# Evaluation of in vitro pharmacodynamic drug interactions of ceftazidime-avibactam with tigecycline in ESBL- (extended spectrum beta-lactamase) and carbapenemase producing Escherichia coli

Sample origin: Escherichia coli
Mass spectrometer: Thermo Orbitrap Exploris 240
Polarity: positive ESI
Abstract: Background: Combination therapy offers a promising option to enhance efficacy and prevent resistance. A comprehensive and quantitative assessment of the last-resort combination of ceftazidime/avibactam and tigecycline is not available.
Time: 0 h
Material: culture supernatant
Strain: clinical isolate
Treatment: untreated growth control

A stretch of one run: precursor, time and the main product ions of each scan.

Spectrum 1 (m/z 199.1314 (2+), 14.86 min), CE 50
84.0804  100; 86.0966  69; 228.4235  48; 110.0711  44; 69.0699  27; 82.0649  19; 65.3920  17; 69.5531  16; 51.0276  15; 328.3496  14; 55.0544  14; 70.0285  14; 70.0648  14

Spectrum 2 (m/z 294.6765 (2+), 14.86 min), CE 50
84.0806  100; 86.0965  27; 197.1023  27; 228.4013  26; 228.4320  23; 70.0650  14; 129.1028  12; 214.1314  12; 130.0861  11; 155.0814  10; 409.5646  10; 112.0867  10; 79.0418  9; 87.3216  9; 64.2209  8; 66.0041  8; 85.2403  8; 71.0942  8

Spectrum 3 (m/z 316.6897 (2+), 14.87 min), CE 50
84.0807  100; 228.4223  34; 241.1296  21; 86.0965  19; 129.1027  17; 70.0651  17; 130.0864  16; 74.0599  15; 258.1564  9; 112.0873  6; 147.1122  6; 71.1124  6; 138.0663  5; 552.5512  5; 84.0447  5; 96.6315  5; 146.7574  5; 232.6760  4; 86.4690  4; 157.0704  4

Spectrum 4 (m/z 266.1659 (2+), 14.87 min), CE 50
228.4245  100; 84.0807  68; 110.0712  26; 70.0652  20; 129.1024  11; 112.0867  8; 231.1251  8; 133.2338  7; 72.0810  6; 121.0838  6; 386.5095  6; 111.4587  6; 60.5663  6

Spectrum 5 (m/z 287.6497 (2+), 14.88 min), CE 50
70.0649  100; 110.0713  97; 84.0807  59; 228.4121  54; 86.0965  49; 175.1191  47; 120.0813  40; 112.0865  34; 72.0808  23; 74.0605  23; 122.0713  21; 358.2259  17; 154.8841  17; 261.9428  17; 426.2428  16; 143.1837  15

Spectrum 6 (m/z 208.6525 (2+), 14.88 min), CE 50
84.0807  100; 70.0651  42; 228.4177  32; 86.0962  19; 175.1187  15; 288.2028  12; 60.0558  9; 56.0495  7; 84.0441  6; 69.0699  6; 112.0872  6; 130.0863  5; 174.1358  5; 129.1024  4; 116.0712  4; 181.0965  4; 130.4379  4; 70.2267  4; 158.0919  4; 387.7124  3

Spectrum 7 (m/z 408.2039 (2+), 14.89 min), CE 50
228.4319  100; 228.4000  59; 209.6510  28

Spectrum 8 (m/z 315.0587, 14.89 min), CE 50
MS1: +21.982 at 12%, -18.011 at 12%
70.0286  100; 84.0444  85; 170.0451  67; 84.0804  49; 70.0651  43; 138.0999  32

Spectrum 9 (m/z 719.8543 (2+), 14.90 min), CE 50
719.8536  100; 228.4314  49; 228.3984  30; 171.0764  22; 634.8044  21; 541.2587  15; 626.2856  13; 549.7657  7; 174.1462  7; 541.7642  7; 344.4580  6; 158.0923  6; 283.8864  6; 397.7739  6; 270.4704  5

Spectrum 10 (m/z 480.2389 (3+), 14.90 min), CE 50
228.4097  100; 501.2438  44; 171.0756  31; 578.2750  26; 380.7997  16; 401.1085  15; 1109.1195  15; 372.0495  15; 206.3811  13

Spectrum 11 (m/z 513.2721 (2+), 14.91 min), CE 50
228.4069  100; 129.1023  49; 228.4388  29; 769.3864  12; 164.1149  11; 756.1912  11; 364.7359  10; 541.5704  10; 127.8065  9

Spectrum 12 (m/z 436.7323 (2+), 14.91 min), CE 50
228.4088  100; 129.1021  81; 101.0709  55; 631.3525  42; 331.2096  35; 195.9094  33; 446.2403  31; 800.9948  29; 143.0826  27; 228.4608  27; 124.6942  26; 640.7897  25

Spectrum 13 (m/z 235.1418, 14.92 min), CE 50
84.0806  100; 85.0839  96; 130.1060  6; 110.0711  4; 129.1022  4; 56.0495  3; 218.1216  3

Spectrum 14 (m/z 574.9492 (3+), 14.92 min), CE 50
228.4175  100; 768.4015  4; 173.3127  4; 249.0072  4; 1190.0417  4; 355.5961  4

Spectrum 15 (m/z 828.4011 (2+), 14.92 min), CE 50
228.4324  100; 1240.5715  65; 175.6729  51; 423.7531  46; 645.7828  46; 576.5355  46

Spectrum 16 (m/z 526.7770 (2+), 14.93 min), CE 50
228.4097  100; 110.0715  96; 123.4190  50; 921.3331  46; 142.3940  42; 406.1507  40; 214.9710  38; 600.1637  37; 486.9991  36; 142.5091  35; 282.6052  32

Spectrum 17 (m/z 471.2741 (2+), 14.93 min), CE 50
110.0717  100; 228.4131  83; 173.1305  54; 129.1015  48; 788.9316  45; 311.9831  44; 590.6473  42

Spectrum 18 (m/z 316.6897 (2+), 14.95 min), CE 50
228.4174  100; 84.0808  53; 70.0650  20; 86.0967  19; 72.0808  15; 117.1746  12; 70.7966  11; 74.0598  11; 104.3349  10

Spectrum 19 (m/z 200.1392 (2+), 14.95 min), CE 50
84.0807  100; 228.4120  63; 86.0966  28; 99.0551  26; 81.2567  22; 343.9913  20; 102.2132  19; 231.4366  19; 90.8702  18

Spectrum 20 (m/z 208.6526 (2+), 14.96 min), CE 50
84.0806  100; 70.0650  58; 228.4023  41; 228.4344  30; 181.0977  21; 86.0965  18; 84.0444  16; 288.2007  14; 91.8449  12; 102.0707  12; 55.3354  11; 120.5675  11; 223.4867  11; 123.5963  11; 86.9381  10

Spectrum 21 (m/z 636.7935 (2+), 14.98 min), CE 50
228.4175  100; 565.4133  10; 500.2556  9; 149.8113  8

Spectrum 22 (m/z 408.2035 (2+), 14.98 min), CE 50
228.4072  100; 228.4384  29; 156.2631  10; 129.1016  10; 813.1514  10; 115.7376  10

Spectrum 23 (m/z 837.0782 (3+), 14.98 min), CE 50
228.4207  100; 228.3667  21; 2490.1655  16; 1380.0638  15; 724.8953  14; 228.3121  13; 188.5814  12; 326.6845  12

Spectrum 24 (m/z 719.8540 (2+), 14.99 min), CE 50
228.4181  100; 719.8566  38; 635.3054  12; 541.2635  11; 171.0768  9; 634.8073  9; 1109.6826  9; 183.1102  8; 466.9364  8; 149.4069  7; 491.0233  7

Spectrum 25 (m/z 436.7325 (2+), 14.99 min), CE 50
129.1022  100; 228.4179  77; 101.0712  62; 446.2358  59; 331.2100  54; 175.1192  44; 372.7030  40; 158.0929  33; 631.3483  31; 373.4164  26; 394.9039  24; 186.1233  21

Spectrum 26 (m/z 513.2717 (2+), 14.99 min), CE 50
228.4175  100; 129.1024  28; 185.7043  8; 346.9754  7; 851.5564  7

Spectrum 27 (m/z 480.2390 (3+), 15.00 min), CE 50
228.4049  100; 228.4369  55; 901.8331  15; 634.8018  14; 963.8501  13; 634.4374  13; 168.2689  12

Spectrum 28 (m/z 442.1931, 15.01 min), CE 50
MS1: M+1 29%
110.0713  100; 84.0807  25; 164.1208  16; 62.0293  15

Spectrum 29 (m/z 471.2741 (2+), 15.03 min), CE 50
228.4228  100; 110.0718  45; 173.1286  33; 647.2401  27; 496.0623  27; 227.6790  25; 277.3596  25; 744.8798  25; 151.7632  24; 117.4021  23; 427.4912  22

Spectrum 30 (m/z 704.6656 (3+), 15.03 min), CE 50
228.4012  100; 228.4333  93; 292.4673  34; 967.6628  33; 1440.2321  33; 625.5499  30; 482.8513  29

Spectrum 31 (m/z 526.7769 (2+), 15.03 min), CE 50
228.4087  100; 228.3880  45; 228.4587  34; 296.1431  29; 141.2864  28; 446.6374  27; 574.8130  26; 204.4418  25

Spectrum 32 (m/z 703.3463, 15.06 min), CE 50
228.4176  100; 311.3405  17; 106.4642  17; 613.7573  16; 211.0240  16

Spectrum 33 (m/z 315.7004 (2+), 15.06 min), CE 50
84.0807  100; 72.0806  38; 228.4047  19; 70.0652  17; 502.2980  13; 228.4352  13; 175.1187  9; 340.7366  8; 290.1493  7; 108.4541  7; 249.4710  7; 212.4811  6; 70.3076  6; 69.7171  6

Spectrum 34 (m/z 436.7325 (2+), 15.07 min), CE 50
129.1024  100; 228.4160  61; 331.2093  53; 101.0712  41; 446.2326  37; 372.7034  33; 631.3515  32; 239.7035  23; 285.9490  23; 394.0799  23; 572.2555  23; 115.0866  22

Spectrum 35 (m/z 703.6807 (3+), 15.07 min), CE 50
228.4106  100; 703.6763  16; 1721.0179  13; 322.5668  13; 377.4870  12; 193.2721  12; 196.2501  12; 444.4086  12

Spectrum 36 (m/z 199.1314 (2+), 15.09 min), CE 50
86.0963  100; 228.4089  88; 110.0714  79; 156.0774  55; 84.0805  29; 63.0205  22; 91.2277  21; 58.0862  21; 152.6740  21; 120.0245  20; 322.3133  19; 77.5974  19; 90.9046  18

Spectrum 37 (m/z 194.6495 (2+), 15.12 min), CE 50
84.0806  100; 228.4139  42; 86.0963  24; 130.7393  16; 147.1131  15; 55.0302  13; 59.2763  12; 130.0861  11; 59.6241  11; 148.1131  11; 61.6338  11; 110.8018  10; 71.3422  9

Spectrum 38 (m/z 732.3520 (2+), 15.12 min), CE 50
228.4021  100; 228.4351  86; 732.3604  30; 253.7286  12; 282.3340  12

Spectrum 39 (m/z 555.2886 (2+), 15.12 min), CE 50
228.4174  100; 127.0862  21; 369.5824  15; 391.4904  14; 129.6828  13

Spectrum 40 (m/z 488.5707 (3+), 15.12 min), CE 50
228.4306  100; 228.3799  50; 228.4469  46; 738.0470  34; 175.2081  33; 445.2838  33; 195.4992  33; 184.1183  31; 161.8509  28

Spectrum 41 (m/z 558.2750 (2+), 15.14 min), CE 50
228.4160  100; 129.1016  50; 744.3982  27; 595.2429  26; 145.0608  24; 304.7314  23; 187.0615  22; 205.4723  22; 199.0657  21; 220.9266  21; 275.0995  21

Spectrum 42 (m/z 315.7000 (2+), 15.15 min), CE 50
84.0807  100; 72.0806  32; 70.0651  17; 228.4066  12; 175.1195  10; 129.1024  8; 158.0912  7; 502.3026  7; 373.2600  7; 264.9434  6; 183.1150  6; 132.8601  6; 95.6645  6; 89.8371  6; 435.6604  6; 249.6643  5; 69.9988  5; 148.6907  5

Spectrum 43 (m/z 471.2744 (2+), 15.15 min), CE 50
228.4079  100; 110.0713  25; 228.4390  22; 173.1280  15; 436.6270  12; 306.5699  12; 150.4181  11

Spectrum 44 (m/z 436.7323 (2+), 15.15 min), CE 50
228.4086  100; 129.1026  41; 228.3459  38; 419.1839  29; 228.4626  28; 95.5520  25

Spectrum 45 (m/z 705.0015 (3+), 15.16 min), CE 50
228.4107  100; 1346.3119  31; 1740.5654  29; 185.8543  29; 1685.8215  27; 201.6840  22

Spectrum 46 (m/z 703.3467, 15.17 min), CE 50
86.0602  100; 633.8876  77; 562.7108  74; 278.1582  65

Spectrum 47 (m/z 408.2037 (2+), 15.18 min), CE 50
228.4106  100; 440.3965  20; 171.2580  16; 473.6256  16; 192.4462  15; 444.1777  15; 97.9216  14

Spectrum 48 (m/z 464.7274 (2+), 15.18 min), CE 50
228.4032  100; 129.1028  51; 467.9279  46; 141.0669  42; 382.5506  39; 139.0065  39; 127.0861  39; 119.9978  36

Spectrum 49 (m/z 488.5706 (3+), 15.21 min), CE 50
228.4177  100; 639.8041  6; 298.3437  5; 683.3331  5; 1105.4672  5; 582.2950  5; 713.3128  5; 152.0344  4; 217.1070  4

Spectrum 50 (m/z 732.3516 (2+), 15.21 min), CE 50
732.3534  100; 228.4292  70; 582.2997  51; 228.3987  27; 950.4655  26; 175.1196  20; 1178.4668  17; 1171.6598  16; 1360.2603  16; 171.0763  14; 197.1041  14; 408.1323  14; 387.0229  14; 1251.5596  13; 541.4349  13; 178.2159  12; 263.6287  12

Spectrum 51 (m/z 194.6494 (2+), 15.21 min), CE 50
84.0807  100; 228.4179  67; 86.0963  58; 129.1022  16; 130.0861  7; 147.1136  5; 64.9020  4; 71.4211  4; 378.9056  4; 175.7122  3

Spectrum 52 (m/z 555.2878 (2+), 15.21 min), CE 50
228.4033  100; 228.4351  59; 555.2941  37; 127.0870  32; 641.2925  29; 129.1021  27; 130.0864  25; 301.1880  22; 467.0305  20; 639.3531  18; 185.2368  17

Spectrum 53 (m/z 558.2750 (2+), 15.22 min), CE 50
228.4092  100; 744.3960  22; 129.1022  20; 331.2071  19; 228.4398  17; 490.5658  15; 236.5174  14; 122.4670  13; 116.5672  13; 718.1919  12; 350.0591  12

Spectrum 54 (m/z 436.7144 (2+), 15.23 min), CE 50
228.4051  100; 228.4300  88; 257.9013  58; 129.1022  56; 732.3962  51; 203.9850  48; 226.1912  47

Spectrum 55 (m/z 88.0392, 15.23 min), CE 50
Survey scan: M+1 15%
42.0337  100; 88.0393  41; 43.0179  22; 70.0287  19

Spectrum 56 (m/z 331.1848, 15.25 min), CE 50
84.0808  100; 70.0652  76; 128.0701  70; 86.0963  69; 146.1897  51

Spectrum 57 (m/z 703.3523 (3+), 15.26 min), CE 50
703.3538  100; 228.4325  98; 228.4001  64; 790.9785  28; 360.6449  28; 172.7205  26; 220.6389  23

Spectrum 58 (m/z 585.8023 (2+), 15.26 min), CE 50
228.4318  100; 228.4491  82; 228.3815  66; 228.3967  59; 727.1050  41; 315.0631  40; 303.6934  37; 279.3034  35; 161.6097  34

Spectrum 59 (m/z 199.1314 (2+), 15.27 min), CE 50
84.0807  100; 156.0767  64; 110.0711  45; 228.4015  37; 86.0964  35; 228.4291  28; 72.0807  25; 70.0650  21; 85.5066  20; 349.8946  20; 101.4293  19; 64.5269  17; 137.7262  16; 87.7121  16; 193.7373  16

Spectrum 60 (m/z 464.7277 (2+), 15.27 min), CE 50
228.4052  100; 228.4358  41; 176.9862  22; 332.4510  21; 545.0479  21; 208.7298  20; 134.6986  20; 135.5977  20; 216.4616  20; 178.3904  19; 129.1982  19; 337.2909  19

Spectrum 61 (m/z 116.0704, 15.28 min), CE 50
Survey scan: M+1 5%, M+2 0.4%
70.0650  100; 116.0705  23

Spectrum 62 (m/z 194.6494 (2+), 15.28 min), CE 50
84.0806  100; 228.4049  68; 86.0962  56; 228.4370  32; 129.1022  12; 147.1124  8; 130.0856  6; 70.0650  5; 258.9403  5; 99.3857  5; 95.1521  5; 94.5412  4; 52.2747  4; 71.9162  4; 171.2691  4; 59.2472  4; 189.5969  4; 65.6893  4; 79.8576  4

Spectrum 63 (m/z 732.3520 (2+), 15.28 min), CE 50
732.3544  100; 228.4080  83; 582.2996  42; 228.4391  28; 171.0763  26; 950.4651  18; 723.8456  17; 216.3291  14; 218.0881  13; 150.4125  13
